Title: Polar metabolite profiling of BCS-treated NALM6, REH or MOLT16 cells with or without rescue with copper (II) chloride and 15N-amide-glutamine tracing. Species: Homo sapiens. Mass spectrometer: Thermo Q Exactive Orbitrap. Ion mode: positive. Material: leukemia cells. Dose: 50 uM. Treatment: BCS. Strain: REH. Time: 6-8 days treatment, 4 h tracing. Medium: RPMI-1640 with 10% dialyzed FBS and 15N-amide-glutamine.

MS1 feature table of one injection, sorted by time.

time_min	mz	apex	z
10.45	235.105	8.0e5	-
10.45	247.055	4.2e5	-
10.45	259.055	3.2e5	-
10.45	141.018	2.9e5	-
10.45	415.118	2.5e5	-
10.45	353.106	2.2e5	-
10.45	144.029	2.0e5	-
10.45	364.086	1.5e5	-
10.45	335.096	1.5e5	-
10.45	198.186	1.5e5	-
10.45	379.097	1.3e5	-
10.47	444.079	7.2e5	-
10.47	273.071	5.6e5	-
10.47	158.045	5.1e5	-
10.47	186.040	3.8e5	-
10.47	140.034	2.4e5	-
10.47	227.066	1.7e5	-
10.47	355.097	1.3e5	-
10.50	168.029	8.9e5	-
10.50	350.118	3.9e5	-
10.50	456.079	3.3e5	-
10.50	607.101	3.1e5	-
10.50	338.050	2.6e5	-
10.50	421.108	1.8e5	-
10.50	426.068	1.7e5	-
10.50	182.045	1.7e5	-
10.50	433.330	1.7e5	-
10.50	389.079	1.5e5	-
10.50	187.021	1.4e5	-
10.50	314.073	1.4e5	-
10.50	210.040	9.1e4	-
10.52	246.984	5.5e5	-
10.52	439.019	1.6e5	-
10.52	81.045	1.1e5	-
10.55	264.071	5.3e5	-
10.55	97.028	4.6e5	-
10.55	253.008	3.6e5	-
10.55	262.102	3.3e5	-
10.55	218.077	1.5e5	-
10.55	252.993	1.1e5	-
10.55	420.112	9.4e4	-
10.57	444.378	1.7e5	-
10.57	139.050	1.5e5	-
10.57	461.015	1.4e5	-
10.57	309.226	1.2e5	-
10.57	230.042	9.9e4	-
10.60	246.060	2.3e5	-
10.60	213.016	2.1e5	-
10.60	375.089	1.7e5	-
10.60	335.107	1.3e5	-
10.60	150.128	1.2e5	-
10.60	270.102	1.1e5	-
10.60	345.055	1.1e5	-
10.60	183.040	9.5e4	-
10.62	484.096	8.4e5	1
10.62	371.128	5.9e5	-
10.62	475.095	2.5e5	-
10.62	209.003	2.3e5	-
10.62	201.051	2.0e5	-
10.62	329.084	1.9e5	-
10.62	333.104	1.8e5	-
10.65	243.026	8.7e5	-
10.65	283.018	6.3e5	-
10.65	390.102	2.2e5	-
10.65	145.050	1.6e5	-
10.65	260.052	1.5e5	-
10.65	128.144	1.3e5	-
10.65	342.101	1.2e5	-
10.65	188.069	1.1e5	-
10.65	370.077	1.0e5	-
10.65	261.036	9.7e4	-
10.67	248.087	1.9e5	-
10.67	357.054	1.7e5	-
10.67	127.039	9.0e4	-
10.69	339.102	8.8e5	-
10.69	280.065	2.6e5	-
10.69	288.118	2.5e5	-
10.69	347.058	2.4e5	-
10.69	158.165	1.1e5	-
10.72	595.202	7.2e5	1
10.72	206.114	1.5e5	-
10.72	146.165	1.3e5	-
10.72	320.079	1.2e5	-
10.72	134.027	1.1e5	-
10.72	290.112	9.5e4	-
10.72	121.069	7.5e4	-
10.74	383.118	5.2e5	-
10.74	245.056	1.6e5	-
10.74	721.503	1.5e5	1
10.74	626.116	1.3e5	-
10.74	88.022	1.2e5	-
10.74	157.080	1.2e5	-
10.74	178.123	8.4e4	-
10.77	295.076	3.1e5	-
10.77	427.108	1.7e5	-
10.77	317.047	1.2e5	-
10.77	240.061	1.1e5	-
10.77	507.103	1.1e5	-
10.77	110.071	9.9e4	-
10.77	517.130	9.6e4	-
10.77	385.112	9.5e4	-
10.77	327.129	7.2e4	-
10.79	95.060	3.5e5	-
10.79	430.108	1.9e5	-
10.79	318.128	1.4e5	-
10.79	279.081	1.0e5	-
10.79	447.067	9.8e4	-
10.79	167.045	7.8e4	-
10.82	598.000	8.9e5	1
10.82	277.079	2.7e5	-
10.82	272.087	1.9e5	-
10.82	112.087	1.7e5	-
10.82	336.139	1.6e5	-
10.82	472.129	1.1e5	-
10.82	495.109	1.0e5	-
10.82	294.129	9.2e4	-
10.82	276.053	8.3e4	-
10.82	250.055	7.8e4	-
10.82	175.090	7.5e4	-
10.84	385.026	2.8e5	-
10.84	274.081	2.1e5	-
10.84	289.066	2.1e5	-
10.84	246.001	7.7e4	-
10.87	389.129	2.2e5	-
10.87	602.955	1.1e5	-
10.87	299.036	8.5e4	-
10.89	313.028	5.0e5	-
10.89	342.042	1.9e5	-
10.89	150.998	1.2e5	-
10.89	599.996	1.1e5	-
10.89	464.234	1.1e5	-
10.89	392.128	1.1e5	-
10.92	362.068	4.4e5	-
10.92	484.129	4.3e5	-
10.92	164.103	3.6e5	-
10.92	291.047	1.5e5	-
10.92	345.041	1.3e5	-
10.92	467.100	1.2e5	-
10.92	215.103	1.0e5	-
10.92	89.071	8.3e4	-
10.92	512.161	7.9e4	-
10.94	461.358	1.4e5	-
10.94	166.090	1.2e5	-
10.94	302.242	1.1e5	-
10.94	476.115	8.3e4	-
10.97	161.056	1.1e5	-
10.97	281.037	8.7e4	-
10.97	289.247	7.2e4	-
10.99	318.080	4.3e5	-
10.99	346.123	3.9e5	-
10.99	318.092	3.1e5	-
10.99	385.086	1.9e5	-
10.99	466.028	1.6e5	-
10.99	385.037	1.5e5	-
10.99	566.127	1.1e5	-
10.99	379.096	1.1e5	-
10.99	190.071	1.0e5	-
10.99	485.133	7.7e4	-
11.02	236.076	5.5e5	-
11.02	448.120	3.9e5	-
11.02	389.079	3.7e5	-
11.02	406.096	1.2e5	-
11.02	346.075	1.2e5	-
11.02	228.050	1.2e5	-
11.02	288.082	1.1e5	-
11.02	363.102	1.0e5	-
11.02	301.052	8.4e4	-
11.04	261.071	8.5e5	1
11.04	349.086	6.5e5	1
11.04	229.045	3.7e5	-
11.04	274.055	3.4e5	-
11.04	282.081	3.1e5	-
11.04	292.065	2.2e5	-
11.04	426.089	1.6e5	-
11.04	376.097	1.2e5	-
11.04	193.054	9.0e4	-
11.04	322.112	7.6e4	-
11.07	304.065	9.3e5	1
11.07	313.065	8.7e5	1
11.07	348.055	6.4e5	-
11.07	331.076	5.5e5	1
11.07	308.097	4.7e5	-
11.07	366.101	4.3e5	-
11.07	310.076	3.2e5	-
11.07	437.091	2.8e5	-
11.07	590.040	2.0e5	-
11.07	424.108	1.8e5	-
11.07	746.096	1.7e5	-
11.07	335.059	1.5e5	-
11.07	286.055	1.5e5	-
11.07	254.087	1.4e5	-
11.07	243.061	1.2e5	-
11.07	403.097	1.2e5	-
11.07	364.086	1.2e5	-
11.07	426.068	9.7e4	-
11.07	167.034	8.2e4	-
11.07	176.056	8.0e4	-
11.09	303.081	7.8e5	-
11.09	239.066	6.1e5	-
11.09	364.097	6.0e5	-
